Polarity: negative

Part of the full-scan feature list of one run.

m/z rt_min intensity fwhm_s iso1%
316.741 0.92 1.9e2 4 -
606.072 0.92 1.3e2 7 -
126.908 0.92 1.1e2 3 -
700.968 0.92 6.8e1 5 -
575.007 0.93 4.2e2 3 -
232.892 0.93 3.1e2 5 -
404.101 0.94 1.7e3 3 18
377.082 0.94 1.4e3 2 17
1161.258 0.94 9.5e2 2 45
819.143 0.94 5.4e2 3 45
1503.375 0.94 4.0e2 2 70
917.112 0.94 3.3e2 4 -
1639.305 0.94 1.2e2 3 -
135.923 0.94 1.0e2 4 -
778.149 0.95 4.1e3 2 31
781.190 0.95 1.6e3 2 -
341.101 0.95 1.5e3 3 -
764.134 0.95 1.0e3 2 27
683.219 0.95 5.8e2 2 -
940.202 0.95 4.4e2 3 39
1123.297 0.95 4.3e2 2 -
601.130 0.95 3.9e2 3 -
566.155 0.95 3.0e2 3 -
1256.190 0.95 2.9e2 2 49
179.056 0.95 2.3e2 3 -
209.067 0.95 2.2e2 3 -
1004.210 0.95 2.1e2 2 -
557.948 0.95 1.6e2 4 -
517.140 0.95 1.3e2 2 -
535.028 0.95 7.7e1 9 -
343.114 0.95 6.3e1 3 -
437.046 0.96 2.5e3 3 -
911.036 0.96 1.8e3 3 -
423.030 0.96 9.1e2 2 -
424.024 0.96 9.0e2 3 -
913.035 0.96 7.7e2 2 -
897.022 0.96 6.9e2 3 37
873.082 0.96 6.9e2 2 -
436.535 0.96 6.8e2 3 -
914.067 0.96 6.1e2 3 -
